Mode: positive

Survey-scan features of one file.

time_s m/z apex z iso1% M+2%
416 115.964 8.3e3 - - -
416 400.378 6.8e3 1 27 -
416 185.115 6.1e3 - - -
416 627.533 5.7e3 1 41 -
417 225.911 9.1e3 1 16 -
417 450.292 4.5e3 - - -
417 99.513 7.3e3 - - -
417 158.028 2.5e4 - - -
417 399.769 5.4e3 1 24 -
418 371.266 1.2e4 2 44 -
418 184.985 6.7e3 - - -
418 217.104 5.5e3 - - -
418 309.203 8.5e3 - - -
418 413.267 4.9e3 - - -
418 297.240 3.8e3 - - -
418 146.981 3.7e3 - - -
418 149.082 4.0e3 - - -
419 605.548 5.2e3 1 42 -
419 343.288 6.0e3 - - -
419 603.534 4.2e3 - - -
419 367.321 2.0e4 1 23 -
419 530.322 6.4e3 - - -
420 285.241 6.1e3 - - -
420 403.230 4.4e3 - - -
420 574.387 4.1e3 - - -
420 804.548 2.8e4 1 41 -
420 780.550 2.8e4 1 45 -
420 808.580 1.9e4 1 37 -
420 448.290 1.1e4 - - -
420 778.537 1.0e4 1 42 -
420 828.547 8.4e3 1 44 -
420 752.516 8.1e3 - - -
420 583.266 7.6e3 1 25 -
420 441.187 6.9e3 - - -
420 588.259 6.8e3 - - -
420 754.535 6.6e3 - - -
420 867.542 5.6e3 - - -
420 480.404 4.7e3 1 33 -
420 411.765 4.3e3 - - -
420 329.159 4.1e3 - - -
420 605.250 4.1e3 - - -
420 666.472 3.7e3 - - -
420 854.562 3.6e3 - - -
420 279.612 6.1e3 - - -
420 495.239 4.7e3 - - -
420 294.671 4.2e3 - - -
420 542.260 4.1e3 - - -
420 833.581 3.6e3 - - -
421 338.346 1.0e4 - - -
421 510.282 7.9e3 - - -
421 151.034 7.5e3 - - -
421 566.276 2.4e4 1 27 -
421 518.256 2.1e4 1 14 -
421 520.772 1.4e4 - - -
421 529.258 9.9e3 2 43 -
421 270.144 9.0e3 - - -
421 302.614 6.0e3 - - -
421 367.178 5.9e3 - - -
421 579.270 5.0e3 - - -
421 620.198 4.6e3 - - -
421 273.166 2.8e4 - - -
421 760.925 2.4e4 2 78 -
421 261.650 2.4e4 2 23 -
421 500.245 1.7e4 - - -
421 958.539 1.4e4 1 41 -
421 290.139 1.4e4 - - -
421 504.712 1.1e4 - - -
421 512.282 1.1e4 2 72 -
421 501.527 1.0e4 - - -
421 443.251 9.1e3 - - -
421 752.936 7.4e3 2 95 -
421 262.637 7.4e3 - - -
421 291.138 6.6e3 - - -
421 769.914 6.6e3 1 74 53
421 281.151 5.4e3 - - -
421 470.772 3.6e3 - - -
422 421.271 2.8e4 1 22 4
422 485.152 2.6e4 - - -
422 464.703 2.0e4 - - -
422 940.532 1.6e4 1 41 -
422 486.777 1.5e4 - - -
422 252.649 1.2e4 2 37 -
422 341.639 1.2e4 - - -
422 271.984 9.3e3 - - -
422 459.217 8.0e3 1 26 -
422 503.291 7.8e3 - - -
422 787.604 6.6e3 - - -
422 993.591 5.2e3 2 125 -
422 268.626 5.1e3 - - -
422 464.814 4.0e3 - - -
422 942.559 3.9e3 1 48 -
422 897.488 3.7e3 1 45 -
422 487.914 1.3e4 - - -
422 963.950 6.3e3 - - -
422 270.622 5.7e3 - - -
423 514.333 3.0e4 2 67 -
423 531.308 1.9e4 2 52 -
423 273.670 1.5e4 2 44 -
423 528.918 1.2e4 - - -
423 781.948 1.0e4 2 84 -
423 500.801 8.1e3 - - -
423 491.793 6.2e3 2 55 -
423 522.557 4.2e3 - - -
423 184.073 2.0e4 - - -
423 294.188 1.3e4 2 42 -
423 541.289 8.8e3 2 59 -
423 177.958 5.2e3 - - -
423 289.651 4.1e3 - - -
423 773.962 4.1e3 2 87 -
423 532.809 3.9e3 - - -
423 159.947 3.8e3 - - -
424 627.469 3.0e4 1 27 -
424 541.295 9.7e3 2 53 -
424 533.305 7.9e3 2 38 -
424 311.164 7.6e3 2 42 -
424 291.646 6.8e3 2 43 -
424 303.193 6.5e3 2 48 -
424 283.664 6.0e3 - - -
424 794.987 5.9e3 2 91 -
424 553.328 4.5e3 2 57 -
424 272.659 3.9e3 - - -
424 282.673 2.3e4 - - -
424 530.375 1.2e4 - - -
424 552.330 1.1e4 2 42 -
424 535.851 9.8e3 - - -
424 805.026 9.6e3 1 44 -
424 592.345 8.1e3 1 37 23
424 808.024 5.5e3 - - -
424 839.524 4.8e3 2 82 -
424 375.212 4.2e3 3 51 -
424 546.774 2.6e4 - - -
424 535.354 8.7e3 2 101 -
424 554.332 6.9e3 2 62 -
424 626.300 5.8e3 - - -
424 332.630 4.9e3 - - -
424 315.649 4.4e3 2 51 -
424 630.301 3.6e3 - - -
425 646.277 2.0e4 1 41 17
425 323.639 1.1e4 2 29 -
425 625.312 1.1e4 - - -
425 332.625 5.2e3 2 43 -
425 735.411 5.0e3 1 41 -
425 600.402 4.6e3 - - -
425 546.894 4.3e3 - - -
425 631.329 2.3e4 1 25 -
425 467.297 6.7e3 - - -
425 614.336 5.4e3 1 30 -
425 468.396 4.5e3 - - -
426 355.282 7.2e3 1 33 -
426 371.769 5.2e3 2 43 -
426 566.262 5.2e3 - - -
426 429.318 4.1e3 - - -
426 229.142 4.1e3 - - -
426 549.252 4.1e3 - - -
427 502.338 8.8e3 - - -
427 535.327 8.7e3 2 71 -
427 184.987 5.8e3 - - -
427 724.530 4.1e3 - - -
427 533.282 9.9e3 1 24 -
427 496.339 4.5e3 - - -
427 274.148 1.3e4 - - -
427 265.660 7.9e3 2 44 -
427 413.264 3.8e3 - - -
427 385.287 3.7e3 - - -
428 508.747 1.7e4 - - -
428 475.280 1.6e4 1 23 -
428 336.324 7.7e3 1 23 -
428 527.814 5.4e3 - - -
428 297.240 4.3e3 - - -
428 485.236 3.9e3 - - -
428 508.862 3.7e3 - - -
428 488.358 2.0e4 - - -
428 339.289 1.4e4 1 23 -
428 548.344 1.3e4 - - -
428 454.387 8.0e3 1 28 -
428 266.164 3.6e3 - - -
428 588.342 2.0e4 1 32 -
428 425.266 1.9e4 1 25 -
428 572.613 1.7e4 - - -
428 513.293 1.5e4 - - -
428 403.283 1.2e4 1 23 -
428 657.343 7.8e3 1 35 -
428 548.838 6.8e3 - - -
428 221.120 4.6e3 - - -
429 634.337 1.5e4 1 32 9
429 550.810 1.4e4 - - -
429 279.092 1.4e4 1 21 -
429 184.112 8.3e3 - - -
429 329.270 6.7e3 1 20 -
429 569.358 5.1e3 2 76 -
429 672.290 4.9e3 1 57 25
429 336.645 4.2e3 1 31 -
429 458.803 3.8e3 2 52 -
429 413.221 6.4e3 1 26 -
429 344.260 6.2e3 1 20 -
429 651.327 4.3e3 - - -
429 480.405 3.6e3 - - -
430 369.350 4.1e3 - - -
430 214.918 6.6e3 - - -
430 142.978 9.7e3 - - -
430 627.530 5.7e3 - - -
430 706.524 5.6e3 - - -
431 225.911 7.7e3 1 17 -
431 110.009 7.1e3 - - -
431 413.265 5.6e3 - - -
431 399.769 5.2e3 1 32 -
431 261.130 4.9e3 - - -
431 167.013 4.9e3 - - -
431 229.139 4.6e3 - - -
431 548.406 3.8e3 1 28 -
431 410.763 3.8e3 2 50 -
431 371.266 1.3e4 2 47 -
431 627.537 5.4e3 - - -
432 343.789 4.4e3 - - -
432 341.178 1.3e4 - - -
432 369.354 3.6e3 - - -
432 359.150 4.1e3 - - -
433 754.532 8.9e3 - - -
433 727.560 8.2e3 - - -
433 867.538 6.9e3 1 44 -
433 889.521 6.1e3 - - -
433 285.221 5.5e3 - - -
433 741.530 5.0e3 - - -
433 865.524 4.5e3 1 61 -
433 604.426 4.0e3 - - -
433 567.273 7.8e3 - - -
433 271.616 4.8e3 - - -
433 484.250 1.8e4 - - -
433 253.655 1.2e4 2 32 -
433 502.261 1.1e4 - - -
433 534.301 1.0e4 1 34 -
433 300.288 9.6e3 1 18 -
433 953.624 8.5e3 1 63 31
433 751.393 7.1e3 - - -
433 388.392 6.1e3 - - -
433 504.777 5.7e3 - - -
433 513.262 5.3e3 2 60 -
433 604.198 3.9e3 - - -
433 561.249 3.6e3 - - -
433 522.248 3.1e4 1 26 41
433 468.000 2.5e4 - - -
433 477.314 1.8e4 2 49 -
433 469.111 1.7e4 - - -
433 261.643 9.6e3 - - -
433 787.601 9.5e3 - - -
433 953.615 9.0e3 1 60 29
433 987.566 8.5e3 1 48 49
433 244.654 8.4e3 - - -
433 975.608 7.0e3 1 47 -
433 283.141 6.9e3 1 30 -
433 463.260 6.4e3 - - -
433 926.552 5.8e3 1 48 -
433 736.936 5.0e3 1 52 -
433 991.578 4.6e3 - - -
433 507.239 4.3e3 - - -
433 429.779 3.7e3 2 51 -
433 479.245 3.6e3 - - -
434 969.594 3.1e4 1 46 15
434 931.645 2.4e4 1 47 15
434 466.942 2.0e4 - - -
434 392.292 2.0e4 1 22 -
434 470.547 9.9e3 - - -
434 282.143 8.4e3 - - -
434 716.592 6.2e3 1 44 -
434 565.265 4.8e3 - - -
434 563.276 4.1e3 - - -
434 908.539 3.9e3 1 75 -
434 265.166 1.0e4 - - -
434 423.289 8.9e3 1 23 -
434 762.598 5.4e3 - - -
434 746.589 4.8e3 - - -
434 450.325 4.7e3 - - -
434 274.168 4.2e3 - - -
434 833.585 5.7e3 - - -
434 603.925 3.7e3 - - -
435 283.137 7.1e3 - - -
435 273.663 6.1e3 - - -
435 500.432 5.0e3 - - -
435 379.283 9.0e3 1 26 -
435 733.399 6.0e3 1 42 -
435 768.571 4.1e3 - - -
435 274.673 7.6e3 - - -
435 779.536 6.7e3 - - -
435 401.267 5.6e3 - - -
435 229.139 4.1e3 - - -
436 753.521 4.2e3 - - -
436 282.281 4.1e3 - - -
436 798.542 3.9e3 - - -
436 485.113 1.0e4 1 41 28
436 354.294 5.8e3 - - -
436 582.232 4.3e3 1 40 53
436 445.120 3.6e3 - - -
436 282.635 2.0e4 - - -
436 564.261 1.7e4 - - -
437 496.339 1.7e4 1 19 -
437 104.107 1.1e4 - - -
437 450.290 4.6e3 - - -
437 341.306 3.1e4 - - -
437 317.180 1.2e4 1 15 -
437 538.388 8.4e3 1 25 -
437 335.152 6.5e3 1 24 -
437 560.375 5.0e3 1 30 -
437 582.236 4.3e3 - - -
437 570.275 4.3e3 - - -
437 383.277 3.6e3 - - -
438 482.325 1.3e4 - - -
438 751.413 9.9e3 - - -
439 265.650 1.8e4 - - -
439 487.249 9.6e3 - - -
439 530.295 9.3e3 1 29 -
439 320.330 7.4e3 1 23 -
439 471.283 4.0e3 - - -
439 354.289 5.3e3 - - -
439 340.395 4.9e3 - - -
439 217.104 5.9e3 - - -
439 189.133 4.9e3 2 34 -
440 197.121 2.8e4 2 22 -
440 245.227 1.8e4 - - -
440 279.092 1.7e4 - - -
440 355.284 1.7e4 1 27 -
440 374.256 4.7e3 2 46 -
440 442.791 3.6e3 - - -
440 536.407 1.9e4 - - -
440 439.237 1.9e4 1 20 -
440 534.360 7.9e3 - - -
440 319.194 6.3e3 1 17 -
440 548.407 6.0e3 - - -
440 558.388 4.7e3 - - -
440 206.104 4.6e3 - - -
440 423.262 4.3e3 1 43 -
440 650.435 4.0e3 1 34 -
442 344.262 9.6e3 - - -
442 326.306 2.6e4 1 20 -
442 549.303 6.1e3 - - -
442 311.256 3.8e3 - - -
442 348.287 6.4e3 1 21 -
442 215.092 5.1e3 - - -
442 538.342 3.8e3 - - -
443 217.104 7.1e3 - - -
443 425.213 4.5e3 - - -
443 337.104 4.3e3 - - -
443 437.194 4.2e3 - - -
443 217.107 6.6e3 - - -
443 359.238 3.6e3 - - -
443 361.234 1.3e4 1 24 -
443 184.986 8.6e3 - - -
443 552.327 7.3e3 1 37 -
443 143.959 6.9e3 - - -
443 185.115 6.6e3 - - -
443 472.361 4.5e3 - - -
443 182.962 4.3e3 - - -
444 428.335 5.5e3 - - -
444 134.117 4.8e3 - - -
444 399.769 4.6e3 1 42 -
444 410.763 3.9e3 - - -
444 751.395 9.7e3 - - -
444 478.328 8.3e3 1 24 -
445 518.321 7.2e3 1 23 -
445 166.104 3.7e3 - - -
445 340.286 3.7e3 - - -
445 669.417 5.0e3 - - -
446 493.340 3.2e4 - - -
446 546.484 6.3e3 - - -
446 538.385 2.5e4 1 26 -
446 560.370 1.1e4 1 28 -
446 308.191 6.5e3 - - -
446 369.186 6.1e3 - - -
446 515.343 5.3e3 - - -
446 326.165 4.3e3 - - -
447 513.340 1.7e4 - - -
447 536.409 7.2e3 - - -
447 229.142 5.5e3 - - -
447 338.343 4.7e3 - - -
447 768.577 4.7e3 - - -
447 247.170 4.1e3 - - -
448 518.360 2.4e4 1 24 -
448 351.219 1.8e4 1 32 17
448 293.226 1.0e4 1 21 -
448 383.165 8.2e3 - - -
448 329.577 7.3e3 - - -
448 435.181 6.7e3 - - -
448 427.304 5.2e3 - - -
448 247.167 4.5e3 - - -
448 540.342 4.1e3 - - -
448 259.170 4.0e3 - - -
448 480.344 2.5e4 1 20 -
448 522.355 2.5e4 1 21 -
448 544.333 5.6e3 - - -
448 577.518 3.8e3 1 58 -
449 502.329 6.6e3 1 24 -
449 437.190 3.7e3 - - -
449 679.418 7.4e3 1 41 -
449 562.422 6.6e3 1 28 -
449 504.342 3.9e3 - - -
450 491.272 7.3e3 - - -
450 564.401 6.5e3 1 31 -
450 149.082 4.4e3 - - -
450 151.034 8.5e3 - - -
450 310.309 5.4e3 - - -
451 343.287 1.8e4 1 11 -
